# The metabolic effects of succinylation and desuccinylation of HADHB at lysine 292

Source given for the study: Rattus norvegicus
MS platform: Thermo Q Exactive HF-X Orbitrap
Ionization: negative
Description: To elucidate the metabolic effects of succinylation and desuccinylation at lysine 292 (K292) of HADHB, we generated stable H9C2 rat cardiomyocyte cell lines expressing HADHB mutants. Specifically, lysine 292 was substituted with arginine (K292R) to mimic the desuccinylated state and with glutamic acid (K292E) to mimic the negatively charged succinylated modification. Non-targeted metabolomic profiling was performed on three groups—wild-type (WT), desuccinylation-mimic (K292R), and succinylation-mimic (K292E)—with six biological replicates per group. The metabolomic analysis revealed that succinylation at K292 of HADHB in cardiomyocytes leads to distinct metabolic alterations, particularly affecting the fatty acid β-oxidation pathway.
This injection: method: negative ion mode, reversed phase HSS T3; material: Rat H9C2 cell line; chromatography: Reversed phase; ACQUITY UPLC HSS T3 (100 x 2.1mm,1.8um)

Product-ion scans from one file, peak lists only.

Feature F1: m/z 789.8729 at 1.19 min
78.958 = 100, 92.927 = 36, 94.924 = 24, 96.959 = 8, 96.968 = 35, 124.006 = 6, 128.034 = 14, 134.045 = 17, 158.925 = 7, 168.045 = 4, 210.999 = 5, 226.005 = 5, 237.092 = 6, 301.027 = 7, 328.053 = 9, 346.053 = 12, 402.807 = 6

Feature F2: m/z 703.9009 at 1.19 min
78.958 = 100, 92.927 = 39, 94.924 = 27, 96.959 = 13, 96.968 = 45, 128.035 = 17, 134.045 = 12, 154.928 = 5, 158.925 = 5, 168.045 = 7, 180.066 = 5, 198.916 = 5, 210.999 = 5, 237.092 = 6, 292.812 = 5, 300.865 = 6, 301.022 = 7, 312.949 = 4, 322.847 = 7, 324.799 = 9, 328.058 = 12, 346.054 = 9, 384.817 = 6, 448.006 = 5

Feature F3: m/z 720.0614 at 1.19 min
78.958 = 100, 92.927 = 30, 94.924 = 19, 96.959 = 6, 96.968 = 29, 128.034 = 10, 134.046 = 26, 158.925 = 8, 198.919 = 5, 210.999 = 12, 237.092 = 5, 272.958 = 6, 294.937 = 4, 301.022 = 7, 312.949 = 22, 328.045 = 19, 346.054 = 10, 429.990 = 17, 448.006 = 22, 540.049 = 8

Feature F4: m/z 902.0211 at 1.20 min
78.958 = 100, 92.927 = 34, 94.924 = 24, 96.921 = 6, 96.959 = 13, 96.968 = 34, 128.034 = 13, 134.046 = 18, 168.047 = 6, 198.916 = 4, 210.999 = 10, 237.092 = 6, 294.937 = 5, 300.865 = 9, 301.016 = 8, 312.949 = 10, 328.046 = 5, 346.053 = 12, 429.990 = 10, 448.008 = 16

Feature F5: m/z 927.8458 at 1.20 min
78.958 = 100, 92.927 = 45, 94.924 = 29, 96.921 = 9, 96.959 = 8, 96.968 = 30, 124.006 = 4, 128.034 = 15, 134.046 = 20, 168.045 = 9, 237.092 = 6, 301.027 = 7, 328.059 = 6, 346.054 = 14, 424.793 = 9, 526.735 = 5

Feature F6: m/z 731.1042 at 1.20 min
78.958 = 100, 92.927 = 55, 94.924 = 37, 96.921 = 5, 96.959 = 10, 96.968 = 33, 128.035 = 17, 134.046 = 9, 158.925 = 5, 168.045 = 5, 236.064 = 7, 237.092 = 4, 294.069 = 11, 301.039 = 5, 326.040 = 18, 328.059 = 18, 384.817 = 5

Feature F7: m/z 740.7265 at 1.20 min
78.958 = 100, 92.927 = 36, 94.924 = 28, 96.921 = 4, 96.959 = 8, 96.968 = 28, 128.035 = 10, 134.046 = 8, 168.045 = 5, 292.812 = 4, 309.811 = 5, 322.847 = 5, 324.798 = 10, 346.054 = 4, 384.817 = 5

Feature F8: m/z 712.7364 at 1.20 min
78.958 = 100, 92.927 = 51, 94.924 = 37, 96.920 = 5, 96.959 = 14, 96.968 = 34, 124.006 = 6, 128.035 = 18, 134.046 = 10, 154.928 = 5, 168.045 = 7, 198.916 = 4, 237.092 = 7, 301.033 = 7, 322.847 = 5, 324.799 = 5, 424.795 = 11, 542.702 = 4

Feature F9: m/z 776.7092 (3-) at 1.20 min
168.045 = 25, 237.092 = 23, 292.810 = 25, 309.811 = 38, 326.040 = 22, 328.062 = 47, 329.057 = 24, 346.054 = 33, 384.820 = 26, 411.761 = 30, 412.770 = 38, 446.777 = 21, 451.755 = 34, 486.767 = 39, 504.775 = 23, 508.756 = 32, 526.761 = 37, 548.723 = 42, 558.895 = 47, 566.735 = 44, 588.717 = 95, 628.706 = 29, 642.830 = 31, 650.675 = 100, 660.842 = 77, 668.682 = 80, 678.096 = 24, 678.859 = 31

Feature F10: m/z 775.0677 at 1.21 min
78.958 = 100, 92.927 = 47, 94.924 = 34, 96.921 = 8, 96.959 = 13, 96.968 = 32, 128.035 = 17, 130.085 = 4, 134.046 = 8, 167.042 = 9, 168.045 = 6, 193.058 = 5, 236.064 = 16, 294.069 = 8, 301.033 = 8, 326.040 = 22, 328.059 = 29, 346.054 = 4

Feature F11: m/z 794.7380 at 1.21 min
78.958 = 100, 92.927 = 63, 94.924 = 44, 96.921 = 5, 96.959 = 16, 96.968 = 34, 128.034 = 16, 134.046 = 11, 154.926 = 5, 168.045 = 10, 198.916 = 5, 226.005 = 7, 237.092 = 7, 301.016 = 13, 324.799 = 5, 346.054 = 7, 424.793 = 7, 526.735 = 4

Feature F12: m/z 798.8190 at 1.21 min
78.958 = 100, 92.927 = 62, 94.924 = 36, 96.921 = 7, 96.959 = 10, 96.968 = 35, 124.006 = 6, 128.035 = 15, 134.046 = 19, 150.041 = 4, 154.926 = 4, 158.925 = 6, 168.045 = 6, 226.002 = 4, 237.092 = 5, 301.033 = 8, 323.027 = 4, 328.059 = 6, 346.061 = 5, 349.802 = 4, 384.817 = 5, 434.748 = 5, 451.755 = 10, 650.549 = 4

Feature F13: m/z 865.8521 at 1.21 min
78.958 = 100, 92.927 = 57, 94.924 = 35, 96.959 = 10, 96.968 = 36, 128.033 = 13, 134.046 = 19, 158.923 = 5, 168.045 = 11, 210.999 = 5, 226.005 = 4, 237.092 = 6, 300.999 = 5, 301.033 = 7, 346.054 = 9, 424.793 = 8

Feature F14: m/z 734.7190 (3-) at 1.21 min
168.045 = 24, 226.005 = 11, 237.092 = 19, 294.069 = 14, 322.847 = 12, 326.040 = 23, 328.059 = 40, 344.827 = 14, 346.054 = 28, 384.818 = 43, 424.792 = 68, 442.779 = 19, 446.778 = 36, 460.795 = 14, 464.781 = 54, 508.755 = 57, 526.748 = 100, 542.729 = 13, 544.762 = 42, 564.697 = 45, 566.720 = 23, 582.708 = 75, 600.709 = 29, 602.734 = 14, 606.693 = 12, 644.657 = 39, 662.668 = 23, 677.092 = 16

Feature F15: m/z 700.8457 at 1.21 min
78.958 = 100, 92.927 = 47, 94.924 = 35, 96.921 = 6, 96.959 = 8, 96.968 = 34, 124.006 = 6, 128.035 = 9, 134.046 = 15, 158.923 = 4, 168.045 = 7, 198.916 = 4, 237.092 = 4, 301.005 = 5, 322.847 = 6, 346.054 = 5, 349.802 = 7, 384.817 = 7, 434.748 = 7, 451.757 = 14

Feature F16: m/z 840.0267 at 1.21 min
78.958 = 100, 92.927 = 71, 94.924 = 52, 96.921 = 7, 96.959 = 14, 96.968 = 37, 128.033 = 15, 130.087 = 5, 134.046 = 15, 158.923 = 7, 168.045 = 7, 237.092 = 8, 300.865 = 5, 301.027 = 15, 328.046 = 6, 346.054 = 9, 347.058 = 5, 446.777 = 5, 448.006 = 8, 482.130 = 5, 636.288 = 4

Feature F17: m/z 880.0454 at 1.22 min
78.886 = 4, 78.958 = 100, 92.927 = 68, 94.924 = 49, 96.921 = 9, 96.959 = 14, 96.969 = 36, 124.006 = 8, 128.035 = 17, 134.046 = 13, 168.045 = 10, 237.092 = 6, 241.869 = 5, 301.027 = 13, 312.949 = 7, 548.764 = 6

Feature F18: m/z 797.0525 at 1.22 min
78.958 = 100, 92.927 = 69, 94.923 = 50, 96.921 = 12, 96.959 = 10, 96.968 = 41, 116.927 = 5, 120.993 = 4, 124.006 = 7, 128.033 = 22, 130.085 = 5, 134.046 = 12, 154.926 = 6, 167.042 = 11, 168.047 = 6, 193.058 = 7, 210.999 = 6, 236.064 = 11, 237.092 = 11, 276.058 = 6, 294.069 = 9, 301.016 = 17, 326.040 = 19, 328.060 = 27, 346.054 = 7, 346.787 = 4, 432.992 = 5, 457.994 = 6

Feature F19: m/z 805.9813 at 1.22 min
78.958 = 100, 92.927 = 57, 94.924 = 36, 96.921 = 6, 96.959 = 10, 96.968 = 24, 124.006 = 5, 128.035 = 7, 134.046 = 16, 168.045 = 4, 198.916 = 7, 237.092 = 9, 262.913 = 5, 301.005 = 6, 301.044 = 6, 322.847 = 10, 328.053 = 5, 364.859 = 6

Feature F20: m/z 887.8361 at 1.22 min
78.958 = 100, 92.927 = 59, 94.924 = 33, 96.921 = 8, 96.959 = 7, 96.968 = 33, 124.006 = 7, 128.035 = 15, 129.174 = 4, 134.046 = 21, 137.130 = 5, 168.045 = 5, 237.092 = 8, 300.999 = 6, 301.033 = 9, 346.054 = 10, 429.990 = 6

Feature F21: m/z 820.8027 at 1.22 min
78.958 = 100, 89.023 = 4, 92.927 = 74, 94.924 = 35, 96.921 = 4, 96.959 = 13, 96.968 = 33, 128.035 = 17, 130.085 = 4, 134.046 = 14, 150.039 = 7, 158.925 = 4, 168.045 = 6, 198.916 = 5, 237.092 = 10, 282.084 = 6, 300.999 = 7, 301.039 = 8, 346.054 = 6, 424.802 = 5

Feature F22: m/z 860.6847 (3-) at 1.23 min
226.005 = 9, 237.092 = 19, 282.084 = 11, 301.016 = 14, 323.027 = 10, 328.053 = 10, 346.054 = 22, 424.802 = 20, 442.789 = 9, 446.777 = 16, 460.795 = 10, 486.766 = 18, 508.754 = 13, 526.761 = 18, 544.770 = 10, 548.723 = 17, 566.734 = 17, 588.717 = 64, 628.706 = 20, 650.676 = 38, 660.841 = 16, 668.679 = 13, 690.668 = 100, 708.665 = 57, 726.680 = 13, 752.633 = 11, 770.638 = 15, 916.540 = 11

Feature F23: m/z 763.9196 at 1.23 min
78.958 = 100, 92.927 = 43, 94.924 = 30, 96.959 = 12, 96.968 = 36, 128.035 = 11, 134.046 = 13, 158.923 = 6, 168.045 = 5, 210.999 = 5, 294.937 = 4, 300.865 = 10, 301.016 = 8, 328.053 = 5, 346.054 = 11, 384.817 = 6, 429.990 = 4, 448.006 = 10

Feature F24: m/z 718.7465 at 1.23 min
78.958 = 100, 92.927 = 43, 94.924 = 31, 96.921 = 5, 96.959 = 10, 96.969 = 21, 124.006 = 4, 128.035 = 7, 134.046 = 10, 150.041 = 4, 322.847 = 5, 346.054 = 4, 384.817 = 5, 424.791 = 11, 464.781 = 7, 548.723 = 5, 566.720 = 4

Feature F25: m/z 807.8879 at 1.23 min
78.958 = 100, 92.927 = 37, 94.924 = 22, 96.959 = 7, 96.968 = 31, 128.035 = 6, 130.085 = 5, 134.046 = 18, 198.919 = 4, 211.003 = 4, 237.092 = 4, 300.865 = 10, 301.022 = 8, 312.949 = 5, 322.847 = 11, 328.053 = 4, 346.054 = 15, 402.816 = 6, 424.793 = 10, 447.996 = 5

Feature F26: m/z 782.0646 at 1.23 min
78.958 = 100, 92.927 = 55, 94.924 = 37, 96.921 = 4, 96.959 = 10, 96.968 = 32, 128.035 = 12, 130.087 = 4, 134.046 = 22, 150.041 = 5, 158.925 = 10, 198.916 = 6, 237.092 = 4, 262.908 = 5, 272.953 = 7, 301.027 = 9, 312.949 = 5, 328.046 = 11, 346.054 = 11, 384.817 = 5, 448.006 = 7

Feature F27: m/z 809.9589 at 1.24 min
78.958 = 100, 89.023 = 5, 92.927 = 64, 94.924 = 44, 96.959 = 15, 96.968 = 37, 124.006 = 5, 128.033 = 11, 130.085 = 8, 134.046 = 18, 137.130 = 7, 150.041 = 5, 158.925 = 6, 168.045 = 6, 237.092 = 5, 267.071 = 5, 282.084 = 5, 292.812 = 9, 301.016 = 13, 309.816 = 11, 310.826 = 5, 324.799 = 10, 412.769 = 7

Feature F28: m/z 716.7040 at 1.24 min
78.958 = 100, 92.927 = 63, 94.924 = 44, 96.921 = 8, 96.959 = 10, 96.968 = 41, 128.033 = 10, 130.085 = 8, 134.046 = 10, 150.041 = 7, 154.926 = 4, 158.925 = 4, 168.045 = 7, 198.916 = 6, 237.092 = 11, 282.084 = 6, 300.865 = 4, 301.027 = 11, 324.799 = 6, 384.817 = 11

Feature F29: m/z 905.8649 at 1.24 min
78.958 = 100, 89.023 = 4, 92.927 = 57, 94.924 = 34, 96.921 = 8, 96.959 = 9, 96.968 = 32, 124.006 = 6, 128.035 = 14, 130.085 = 8, 134.046 = 24, 143.031 = 4, 150.041 = 6, 168.045 = 7, 176.935 = 5, 237.092 = 5, 300.865 = 6, 301.033 = 9, 322.847 = 6, 346.054 = 13, 424.793 = 5

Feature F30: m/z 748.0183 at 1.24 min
78.958 = 100, 92.927 = 28, 94.924 = 20, 96.959 = 10, 96.968 = 26, 128.035 = 6, 130.085 = 5, 134.046 = 8, 150.041 = 4, 180.907 = 8, 198.916 = 21, 216.929 = 6, 238.909 = 9, 240.927 = 16, 262.910 = 11, 282.038 = 12, 282.084 = 4, 300.949 = 4, 312.949 = 8, 346.054 = 4, 401.993 = 10, 424.793 = 4, 424.981 = 5, 444.012 = 4, 628.047 = 5

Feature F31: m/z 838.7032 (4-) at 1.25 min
237.092 = 9, 282.084 = 17, 301.039 = 9, 323.027 = 10, 328.053 = 13, 346.054 = 25, 384.817 = 10, 424.793 = 14, 442.779 = 8, 447.996 = 12, 451.755 = 7, 460.784 = 8, 486.766 = 14, 504.775 = 7, 526.748 = 17, 544.770 = 8, 548.720 = 25, 566.734 = 31, 584.736 = 14, 588.717 = 65, 606.709 = 13, 624.732 = 13, 628.706 = 11, 650.675 = 100, 668.681 = 71, 686.692 = 41, 704.691 = 13, 708.664 = 15

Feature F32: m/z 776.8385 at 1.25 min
78.958 = 100, 92.927 = 66, 94.924 = 33, 96.921 = 7, 96.959 = 12, 96.968 = 33, 128.035 = 10, 130.085 = 12, 134.046 = 19, 150.041 = 9, 158.925 = 8, 168.045 = 8, 196.899 = 4, 237.092 = 8, 282.084 = 4, 292.812 = 9, 301.016 = 15, 309.811 = 10, 310.820 = 5, 324.799 = 10, 328.053 = 11, 329.063 = 4, 330.058 = 5, 349.809 = 4, 384.817 = 5

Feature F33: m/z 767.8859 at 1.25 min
78.958 = 100, 92.927 = 58, 94.924 = 35, 96.959 = 8, 96.968 = 28, 128.033 = 11, 130.085 = 9, 134.046 = 20, 150.041 = 8, 168.045 = 7, 188.047 = 4, 198.916 = 4, 210.999 = 5, 237.092 = 5, 282.084 = 5, 301.033 = 10, 312.949 = 4, 344.834 = 4, 346.054 = 8, 384.817 = 4, 446.777 = 8

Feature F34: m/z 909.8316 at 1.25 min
78.958 = 100, 89.023 = 5, 92.927 = 70, 94.925 = 43, 96.959 = 13, 96.968 = 29, 128.033 = 14, 130.085 = 10, 134.046 = 25, 146.982 = 5, 150.041 = 11, 168.047 = 7, 237.092 = 13, 301.022 = 18, 319.878 = 5, 322.847 = 6, 346.054 = 9

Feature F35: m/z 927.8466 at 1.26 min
78.958 = 100, 89.023 = 5, 92.927 = 55, 94.924 = 34, 96.959 = 11, 96.968 = 27, 112.937 = 4, 124.006 = 5, 128.035 = 10, 130.085 = 8, 134.046 = 24, 137.130 = 4, 150.041 = 8, 168.045 = 6, 175.023 = 4, 211.003 = 5, 237.092 = 8, 301.005 = 7, 301.033 = 6, 322.841 = 8, 339.252 = 5, 346.054 = 10, 424.793 = 12, 526.748 = 9, 537.581 = 5

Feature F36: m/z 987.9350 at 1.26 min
69.998 = 5, 78.958 = 100, 89.023 = 6, 92.927 = 52, 94.924 = 36, 96.921 = 6, 96.959 = 6, 96.968 = 30, 116.927 = 5, 124.006 = 6, 125.059 = 5, 128.033 = 12, 130.085 = 11, 134.046 = 19, 150.041 = 8, 168.045 = 7, 237.092 = 7, 301.005 = 12, 346.054 = 6, 424.793 = 8, 580.749 = 5, 781.992 = 5, 794.080 = 5

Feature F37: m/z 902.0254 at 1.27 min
78.958 = 100, 92.927 = 63, 94.924 = 38, 96.959 = 14, 96.968 = 26, 116.927 = 6, 124.006 = 5, 128.035 = 10, 130.085 = 7, 134.046 = 22, 150.039 = 8, 199.853 = 6, 239.250 = 5, 282.084 = 9, 300.865 = 8, 301.033 = 12, 312.949 = 7, 346.054 = 14, 448.006 = 8, 622.225 = 6, 699.180 = 6, 854.387 = 6

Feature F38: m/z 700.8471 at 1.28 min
78.958 = 100, 89.023 = 7, 92.927 = 48, 94.924 = 34, 96.921 = 4, 96.959 = 11, 96.968 = 33, 128.033 = 7, 130.085 = 6, 134.046 = 20, 150.041 = 6, 158.925 = 5, 301.005 = 6, 322.847 = 7, 332.805 = 6, 349.802 = 9, 434.748 = 8, 451.757 = 15

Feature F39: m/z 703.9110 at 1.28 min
78.958 = 100, 92.927 = 48, 94.924 = 27, 96.959 = 12, 96.968 = 35, 124.006 = 6, 128.035 = 10, 130.085 = 8, 134.046 = 13, 150.039 = 8, 180.907 = 6, 210.999 = 6, 300.865 = 5, 301.011 = 7, 312.949 = 5, 322.847 = 7, 328.059 = 8, 346.054 = 9

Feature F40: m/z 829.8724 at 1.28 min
78.958 = 100, 92.927 = 45, 94.924 = 25, 96.959 = 14, 96.968 = 29, 124.006 = 6, 128.035 = 10, 130.085 = 7, 134.046 = 19, 150.041 = 8, 158.923 = 5, 211.003 = 6, 224.110 = 4, 236.064 = 4, 237.092 = 5, 272.084 = 7, 282.858 = 4, 294.069 = 5, 300.994 = 9, 301.033 = 10, 322.847 = 6, 326.040 = 12, 328.053 = 11, 346.054 = 8, 369.229 = 5, 424.793 = 10, 649.304 = 6, 748.571 = 5

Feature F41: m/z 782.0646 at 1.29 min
78.958 = 100, 89.023 = 7, 92.927 = 34, 94.924 = 24, 96.959 = 8, 96.968 = 32, 116.927 = 4, 128.033 = 8, 130.085 = 5, 134.046 = 20, 158.925 = 13, 198.916 = 5, 210.999 = 8, 272.958 = 9, 294.937 = 5, 301.011 = 10, 312.948 = 14, 328.047 = 13, 346.054 = 12, 384.817 = 6, 408.013 = 4, 429.990 = 7, 448.006 = 11, 540.051 = 7

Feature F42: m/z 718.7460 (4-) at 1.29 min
237.092 = 6, 282.084 = 9, 300.865 = 7, 301.033 = 9, 322.847 = 11, 328.053 = 10, 332.798 = 8, 346.055 = 17, 362.832 = 5, 384.817 = 8, 424.793 = 34, 446.774 = 19, 460.795 = 6, 464.782 = 34, 482.789 = 10, 486.766 = 23, 504.777 = 22, 508.754 = 11, 526.747 = 29, 544.757 = 14, 548.723 = 76, 566.735 = 100, 581.892 = 9, 584.737 = 37, 588.718 = 11, 602.749 = 7, 628.693 = 28, 646.701 = 12

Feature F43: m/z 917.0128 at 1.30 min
78.958 = 100, 89.023 = 7, 92.927 = 46, 94.924 = 34, 96.959 = 13, 96.968 = 29, 128.033 = 19, 134.046 = 18, 150.041 = 9, 151.186 = 6, 167.042 = 11, 236.064 = 12, 237.092 = 9, 273.234 = 7, 277.209 = 5, 294.069 = 12, 301.011 = 18, 326.040 = 11, 328.059 = 22, 329.063 = 6, 346.054 = 6, 557.690 = 7, 581.922 = 6

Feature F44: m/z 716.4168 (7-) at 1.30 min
346.054 = 23, 384.817 = 27, 393.453 = 9, 402.816 = 10, 424.793 = 11, 429.990 = 10, 442.789 = 14, 448.006 = 21, 450.726 = 10, 451.755 = 18, 460.795 = 16, 467.732 = 14, 486.766 = 16, 504.775 = 10, 508.754 = 15, 526.751 = 39, 529.955 = 9, 535.870 = 55, 544.770 = 27, 564.914 = 11, 582.918 = 10, 588.719 = 100, 606.725 = 25, 624.732 = 15, 642.834 = 9, 644.675 = 21, 698.803 = 14, 699.617 = 12

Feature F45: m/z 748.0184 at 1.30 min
78.958 = 100, 92.927 = 22, 94.924 = 15, 96.959 = 7, 96.968 = 24, 128.035 = 6, 134.046 = 7, 180.907 = 9, 198.916 = 17, 210.999 = 5, 216.929 = 5, 238.909 = 8, 240.927 = 18, 262.909 = 12, 282.038 = 10, 294.937 = 4, 300.949 = 4, 301.022 = 5, 312.949 = 7, 401.992 = 11, 424.793 = 4, 444.012 = 4, 628.047 = 4

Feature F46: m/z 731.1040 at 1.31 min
61.987 = 6, 78.958 = 100, 92.927 = 50, 94.924 = 29, 96.959 = 9, 96.968 = 30, 128.033 = 13, 130.085 = 7, 134.046 = 14, 143.045 = 5, 150.041 = 7, 158.925 = 7, 168.045 = 8, 210.999 = 7, 236.064 = 11, 282.084 = 5, 294.069 = 11, 301.005 = 7, 301.039 = 7, 306.075 = 4, 312.949 = 6, 326.041 = 24, 328.060 = 26, 329.185 = 4, 343.983 = 5, 346.054 = 9, 384.817 = 5, 447.996 = 6

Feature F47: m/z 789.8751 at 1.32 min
78.958 = 100, 92.927 = 51, 94.924 = 24, 96.959 = 15, 96.968 = 20, 97.126 = 4, 116.927 = 8, 124.006 = 5, 128.033 = 8, 130.085 = 8, 134.046 = 19, 150.041 = 10, 158.925 = 5, 168.047 = 5, 237.092 = 11, 282.084 = 7, 300.994 = 5, 301.027 = 13, 346.061 = 8, 384.817 = 7, 402.816 = 6, 493.722 = 5, 702.347 = 5

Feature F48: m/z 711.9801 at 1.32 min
61.988 = 7, 65.888 = 6, 78.958 = 100, 92.927 = 85, 94.924 = 54, 96.921 = 11, 96.959 = 14, 96.968 = 32, 128.035 = 15, 130.085 = 9, 134.046 = 17, 137.130 = 9, 150.041 = 13, 158.925 = 6, 168.045 = 9, 186.952 = 6, 198.916 = 6, 212.172 = 6, 272.861 = 8, 282.084 = 8, 301.027 = 21, 332.805 = 21, 349.802 = 10, 364.896 = 6, 384.817 = 8, 445.492 = 7, 459.809 = 6, 683.819 = 7

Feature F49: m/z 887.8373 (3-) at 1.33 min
210.999 = 31, 237.092 = 29, 276.883 = 23, 282.084 = 79, 300.999 = 47, 301.033 = 39, 319.039 = 22, 326.040 = 25, 328.059 = 39, 346.054 = 100, 360.073 = 28, 384.826 = 29, 402.807 = 23, 403.677 = 26, 424.793 = 53, 446.777 = 43, 522.773 = 30, 526.748 = 39, 546.728 = 35, 548.723 = 83, 556.110 = 23, 566.734 = 63, 584.720 = 27, 588.733 = 35, 628.081 = 29, 797.816 = 89, 815.799 = 31, 1392.750 = 23

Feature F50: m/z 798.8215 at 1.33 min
78.958 = 100, 92.927 = 67, 94.924 = 40, 96.959 = 9, 96.968 = 36, 116.927 = 7, 128.035 = 19, 130.085 = 18, 134.046 = 27, 147.891 = 6, 150.041 = 12, 154.926 = 6, 167.042 = 7, 168.047 = 7, 171.064 = 8, 223.825 = 6, 282.084 = 9, 301.033 = 8, 328.059 = 11, 329.057 = 9, 451.755 = 19

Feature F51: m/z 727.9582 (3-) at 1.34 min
150.041 = 19, 168.045 = 22, 188.047 = 13, 198.916 = 19, 260.893 = 16, 282.084 = 24, 292.810 = 42, 301.005 = 16, 309.817 = 40, 310.820 = 19, 322.847 = 39, 324.799 = 64, 328.053 = 18, 344.834 = 15, 346.054 = 25, 384.817 = 35, 424.792 = 40, 442.779 = 14, 486.766 = 13, 508.754 = 20, 526.761 = 29, 542.729 = 14, 544.770 = 20, 558.896 = 100, 589.900 = 17, 629.062 = 33, 655.872 = 42, 673.888 = 26
